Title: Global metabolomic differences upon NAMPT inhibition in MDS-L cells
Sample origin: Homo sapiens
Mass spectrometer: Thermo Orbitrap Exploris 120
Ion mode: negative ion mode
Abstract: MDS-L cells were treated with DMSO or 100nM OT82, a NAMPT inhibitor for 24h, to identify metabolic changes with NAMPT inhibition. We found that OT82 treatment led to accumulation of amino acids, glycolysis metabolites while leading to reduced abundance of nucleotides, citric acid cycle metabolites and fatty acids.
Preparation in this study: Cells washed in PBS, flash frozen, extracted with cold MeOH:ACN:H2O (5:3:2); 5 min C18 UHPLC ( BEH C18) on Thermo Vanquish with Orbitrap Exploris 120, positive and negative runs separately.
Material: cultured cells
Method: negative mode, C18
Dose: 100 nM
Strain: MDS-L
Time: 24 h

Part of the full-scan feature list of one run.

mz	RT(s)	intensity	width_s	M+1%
136.863	212	2.0e5	16	-
135.971	212	8.5e4	4	-
160.912	212	5.3e4	5	-
163.040	212	5.1e4	7	-
367.215	212	4.4e4	14	-
840.575	212	4.1e4	12	-
96.020	212	3.7e4	2	-
269.212	212	3.5e4	11	-
117.019	212	3.3e4	4	-
212.911	212	3.3e4	8	-
307.096	212	3.1e4	7	-
407.265	212	2.8e4	2	-
116.972	212	1.5e5	4	-
118.970	212	1.3e5	8	-
160.038	212	7.5e4	23	-
222.125	212	5.6e4	4	-
571.326	212	4.1e4	3	-
538.377	212	3.3e4	4	-
579.357	212	2.8e4	2	-
323.090	212	2.6e4	5	-
486.273	212	2.6e4	2	-
119.947	213	1.4e5	5	-
653.459	213	7.8e4	21	-
655.456	213	5.1e4	2	-
137.024	213	3.9e4	9	-
215.051	213	2.7e4	2	-
371.138	213	4.5e4	8	-
337.236	213	3.7e4	3	-
570.331	213	3.5e4	2	-
314.805	213	2.8e4	2	-
345.155	213	2.6e4	4	-
202.906	213	3.9e4	14	-
259.865	213	3.8e4	6	-
257.140	213	3.2e4	9	-
162.914	214	1.2e5	40	-
92.928	214	1.2e5	18	-
94.925	214	9.2e4	8	-
116.909	214	4.2e4	12	-
202.958	214	3.7e4	4	-
179.035	214	3.7e4	8	-
835.534	214	3.7e4	1	-
66.018	214	3.5e4	2	-
211.061	214	3.4e4	9	-
289.129	214	2.9e4	5	-
173.829	214	2.7e4	2	-
201.040	214	2.5e4	4	-
315.145	214	3.8e4	16	-
315.109	214	3.1e4	3	-
303.109	214	2.9e4	2	-
118.918	214	4.5e4	5	-
221.067	214	4.1e4	9	-
369.258	214	2.7e4	2	-
127.077	214	2.6e4	6	-
236.817	214	4.1e4	3	-
163.912	214	2.6e4	3	-
155.866	215	1.2e5	2	-
239.092	215	4.4e4	7	-
299.044	215	4.0e4	5	-
99.045	215	3.7e4	4	-
145.027	215	3.6e4	5	-
249.078	215	2.8e4	5	-
116.972	215	1.3e5	2	-
237.099	215	4.7e4	4	-
289.093	215	3.3e4	5	-
331.140	215	3.1e4	6	-
818.592	215	4.3e4	4	-
342.178	215	7.3e4	3	-
306.201	215	5.7e4	5	-
731.436	215	3.4e4	3	-
303.108	215	3.2e4	3	-
453.271	215	3.0e4	2	-
275.114	215	2.8e4	2	-
269.103	215	2.6e4	3	-
99.926	216	3.7e5	3	-
207.106	216	3.6e4	12	-
285.098	216	2.9e4	4	-
116.972	216	1.0e5	3	-
83.050	216	3.6e4	5	-
115.004	216	4.5e4	9	-
271.119	217	5.1e4	6	-
307.195	217	4.7e4	5	-
134.047	217	3.9e4	3	-
738.508	217	3.6e4	8	-
158.082	217	3.3e4	2	-
655.456	217	2.5e4	1	-
174.887	217	2.4e5	26	-
351.203	217	1.1e5	4	-
171.832	217	8.3e4	4	-
213.150	217	6.1e4	3	-
270.797	217	4.3e4	8	-
764.523	217	4.3e4	12	-
468.290	217	4.0e4	7	-
470.261	217	3.7e4	2	-
677.449	217	3.7e4	4	-
850.490	217	3.5e4	12	-
84.009	217	3.3e4	2	-
339.761	217	3.1e4	4	-
344.175	217	3.0e4	4	-
159.942	217	2.6e5	10	-
136.863	217	2.1e5	2	-
169.051	217	4.5e4	8	-
199.098	217	3.8e4	4	-
116.908	217	3.0e4	5	-
419.151	218	1.5e5	15	-
153.869	218	1.4e5	5	-
116.950	218	4.7e4	9	-
116.964	218	4.6e4	8	-
196.028	218	4.6e4	2	-
377.290	218	4.4e4	2	-
416.704	218	3.3e4	3	-
885.550	218	2.9e4	2	-
116.973	218	1.1e5	3	-
115.921	218	9.9e4	5	-
241.072	218	5.0e4	4	-
97.931	218	3.8e4	4	-
594.220	218	3.6e4	5	-
210.044	218	3.4e4	5	-
163.912	218	3.3e4	2	-
876.505	218	3.1e4	5	-
758.660	218	1.1e5	4	-
669.298	218	1.9e5	11	-
120.032	218	1.5e5	34	-
381.249	218	4.6e4	3	-
75.009	218	3.9e4	3	-
329.161	218	2.7e4	4	-
567.536	219	3.7e5	2	38
132.900	219	2.8e5	8	-
589.518	219	2.4e5	3	43
167.837	219	2.0e5	12	-
277.051	219	1.9e5	12	-
329.270	219	9.8e4	4	-
383.189	219	9.5e4	2	-
276.054	219	7.3e4	11	-
138.890	219	7.0e4	6	-
130.957	219	6.6e4	4	-
247.082	219	6.6e4	3	-
368.242	219	5.6e4	3	-
249.985	219	4.6e4	5	-
212.911	219	3.2e4	2	-
319.241	219	1.6e5	4	25
443.242	219	9.9e4	12	-
176.884	219	9.0e4	12	-
424.184	219	7.4e4	4	-
314.785	219	4.9e4	9	-
288.778	219	4.9e4	12	-
381.241	219	4.2e4	3	-
158.912	219	4.1e4	2	-
235.820	219	4.0e4	7	-
654.461	219	3.2e4	2	-
160.938	219	3.4e5	14	-
445.372	219	2.8e5	4	24
341.223	219	1.7e5	4	-
523.349	219	1.6e5	4	-
169.834	219	1.5e5	12	-
757.656	219	1.4e5	4	-
589.469	219	8.6e4	4	-
343.220	219	7.0e4	4	-
236.817	219	5.6e4	7	-
691.537	219	4.1e4	2	-
837.486	219	3.9e4	10	-
345.155	219	3.2e4	4	-
670.300	219	1.2e5	4	36
351.252	219	1.1e5	4	-
101.934	219	3.4e4	2	-
850.490	219	3.3e4	2	-
114.949	220	3.8e5	10	-
423.182	220	3.0e5	5	-
199.851	220	7.9e4	4	-
525.201	220	7.8e4	10	-
115.950	220	6.1e4	2	-
339.761	220	5.0e4	6	-
447.271	220	2.7e4	2	-
258.864	220	1.2e5	9	-
615.567	220	1.1e5	4	-
254.852	220	8.7e4	10	-
445.239	220	4.5e4	2	-
199.007	220	4.2e4	2	-
590.472	220	3.4e4	3	-
345.282	220	3.2e4	4	-
82.029	220	3.0e4	3	-
96.009	220	2.9e4	5	-
223.798	220	2.6e4	2	-
162.866	220	6.0e4	3	-
227.074	220	3.9e4	8	-
116.903	220	3.8e4	9	-
367.270	220	3.5e4	2	-
212.979	220	2.6e4	2	-
343.886	221	2.3e5	10	27
316.779	221	2.3e5	8	34
234.820	221	1.8e5	9	-
200.986	221	5.9e4	9	-
446.170	221	5.5e4	4	-
146.962	221	4.4e4	5	-
270.797	221	4.3e4	1	-
876.506	221	3.8e4	3	-
611.383	221	3.5e4	1	-
120.931	221	3.1e4	8	-
243.051	221	2.7e4	4	-
97.030	221	2.5e4	4	-
83.025	221	3.1e5	1	-
